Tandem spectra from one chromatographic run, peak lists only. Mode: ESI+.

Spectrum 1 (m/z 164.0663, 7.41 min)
82.014 19
100.024 100
105.033 11
115.087 13
118.035 33
123.040 16
141.051 7
149.012 7

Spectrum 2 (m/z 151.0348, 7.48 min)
78.999 10
87.004 26
88.004 76
96.009 5
97.009 56
99.013 4
100.024 11
106.015 7
108.056 20
110.020 9
111.020 100
113.071 17
113.964 15
115.964 25
119.063 53
120.026 6
128.019 11
131.974 6
133.975 13
138.980 16

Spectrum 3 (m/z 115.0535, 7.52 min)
56.050 15
58.065 100
87.092 67

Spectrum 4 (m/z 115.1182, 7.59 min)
56.050 14
58.065 100
87.092 67

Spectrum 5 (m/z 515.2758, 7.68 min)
80.948 9
91.880 4
141.856 4
203.021 7
339.162 6
341.178 8
357.171 7
359.188 9
379.099 5
399.178 5
413.199 34
415.214 100
420.224 5
433.223 62
451.235 32
469.246 56

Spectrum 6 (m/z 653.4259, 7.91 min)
185.011 12
189.006 23
203.022 17
215.057 85
243.052 10
257.068 5
271.084 100
283.083 9
284.092 12
285.100 11
289.094 36
297.099 14
298.105 4
299.115 28
312.110 14
354.178 5
355.153 26
371.189 20
372.191 24
373.188 62
396.204 12

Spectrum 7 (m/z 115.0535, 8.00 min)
56.050 14
58.065 100
87.092 65

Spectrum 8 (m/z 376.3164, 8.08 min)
62.928 4
90.977 23
100.057 5
266.907 8
284.919 10
301.042 5
312.915 7
328.994 5
376.318 100

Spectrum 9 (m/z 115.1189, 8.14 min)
56.050 13
58.065 100
87.092 66

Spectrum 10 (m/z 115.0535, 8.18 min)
56.050 15
58.065 100
87.092 67

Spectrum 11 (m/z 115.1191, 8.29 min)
56.050 14
58.065 100
87.092 69

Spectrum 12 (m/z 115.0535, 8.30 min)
56.050 13
58.065 100
87.092 66

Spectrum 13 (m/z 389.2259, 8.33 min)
62.982 19
90.977 4
184.889 23
252.879 5
301.211 100
315.226 7
389.224 58

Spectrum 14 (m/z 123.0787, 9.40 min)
81.045 8
82.053 100
123.079 5

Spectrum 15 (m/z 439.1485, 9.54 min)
81.882 4
245.160 4
357.146 37
371.162 100
422.001 4
435.720 4

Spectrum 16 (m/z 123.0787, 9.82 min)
81.045 6
82.053 100
123.079 6

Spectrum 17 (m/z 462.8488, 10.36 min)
89.984 6
90.977 100
122.925 13
158.964 58
184.781 6

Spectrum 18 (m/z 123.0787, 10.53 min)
81.045 5
82.053 100
123.080 7

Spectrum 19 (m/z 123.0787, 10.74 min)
81.045 4
82.053 100
123.080 5

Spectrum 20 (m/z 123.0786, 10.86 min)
81.045 8
82.053 100

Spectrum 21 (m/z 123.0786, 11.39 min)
81.045 7
82.053 100
123.079 4

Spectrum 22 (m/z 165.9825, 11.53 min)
83.060 5
124.087 24
142.967 100
165.983 15

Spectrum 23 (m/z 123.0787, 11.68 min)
81.045 5
82.053 100
123.079 6

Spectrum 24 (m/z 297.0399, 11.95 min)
113.071 70
171.021 52
187.016 34
189.032 27
205.027 8
212.048 9
215.011 100
228.020 25
233.022 47
256.037 12
274.025 12

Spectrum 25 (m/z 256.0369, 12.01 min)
85.076 4
113.071 61
170.025 8
171.021 100
187.016 57
189.032 52
205.027 13
212.048 10
215.011 56
233.022 25

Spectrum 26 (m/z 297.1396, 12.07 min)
113.071 34
170.025 7
171.021 14
173.077 8
183.061 8
187.016 9
189.032 8
191.087 6
201.072 100
214.015 5
215.011 25
219.082 10
224.088 8
228.019 24
232.025 5
232.927 13
233.021 13
233.899 4
234.040 4
250.938 8
274.025 11
297.140 5

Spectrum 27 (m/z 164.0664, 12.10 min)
82.014 34
100.024 100
115.087 44
118.035 25
121.958 4
123.040 13
131.002 13
132.049 6
141.051 6
149.012 21

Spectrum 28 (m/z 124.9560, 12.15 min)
60.958 43
72.009 18
81.014 100
83.060 11
90.020 84
102.022 5

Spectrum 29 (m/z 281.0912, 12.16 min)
84.960 17
199.039 42
217.049 100
235.060 10
240.065 13

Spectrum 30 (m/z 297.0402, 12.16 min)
99.055 4
113.071 100
170.025 11
171.021 44
173.077 7
183.062 8
183.994 5
186.008 6
187.016 30
189.032 23
191.087 4
201.072 84
202.004 4
205.027 8
212.048 7
214.016 10
214.975 16
215.011 84
219.082 8
224.088 9
228.019 60
229.027 7
230.035 9
232.025 7
232.927 17
232.985 12
233.022 38
250.938 7
251.036 7
256.038 9
274.025 25

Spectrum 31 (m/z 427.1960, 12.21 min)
113.071 6
199.039 37
217.050 100
227.012 10
235.061 12
240.066 11
288.979 12

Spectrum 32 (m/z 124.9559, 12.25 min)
60.958 50
72.009 16
79.054 5
81.014 100
83.060 18
84.045 4
90.020 92
102.022 12

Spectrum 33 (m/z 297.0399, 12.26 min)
113.071 81
170.025 5
171.021 51
187.016 36
189.032 28
201.072 48
205.027 9
212.048 7
214.976 14
215.011 100
228.020 33
229.027 5
230.035 5
232.986 9
233.022 50
256.037 13
274.025 17

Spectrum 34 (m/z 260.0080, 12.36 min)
113.071 100
114.079 22
149.012 13
155.975 9
173.001 7
173.023 9
177.007 9
187.016 4
188.024 20
191.012 9
208.014 8

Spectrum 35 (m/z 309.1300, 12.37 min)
113.071 35
137.068 5
202.895 31
203.896 12
220.906 100
221.906 49
222.904 12
228.020 17
238.917 23
243.922 16
244.922 11
246.030 17
263.941 4
264.040 4
309.130 100

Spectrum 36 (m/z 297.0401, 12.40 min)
113.071 65
171.021 53
187.016 37
189.032 30
201.072 30
205.027 9
212.048 7
214.974 7
215.011 100
228.020 20
231.900 9
232.901 4
232.987 7
233.022 49
256.037 11
274.025 9

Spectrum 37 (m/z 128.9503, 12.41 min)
77.001 7
85.007 66
86.006 100
88.076 12
94.012 18
95.012 20
97.015 6
111.968 50
122.020 5

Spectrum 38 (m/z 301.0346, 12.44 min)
113.071 100
114.079 27
170.985 5
187.016 30
188.024 30
197.891 4
202.003 6
205.027 11
208.014 6
214.003 5
236.878 7
253.880 7
254.888 9
260.009 12

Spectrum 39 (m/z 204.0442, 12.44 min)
111.968 6
113.964 11
121.958 39
131.974 5
133.007 4
139.968 6
145.008 33
151.018 8
163.018 100
181.029 44
186.034 6
192.116 13

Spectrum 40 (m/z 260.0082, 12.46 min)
113.071 100
114.079 24
149.012 8
172.953 5
173.001 6
173.024 9
177.007 14
187.017 9
188.024 23
191.011 5

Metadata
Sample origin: Mandrillus sphinx
Instrument: Q Exactive
Extract: 50% methanol
Method: LC-MS/MS, Q Exactive, DDA
Material: feces
Dataset: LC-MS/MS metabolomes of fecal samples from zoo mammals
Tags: Feces
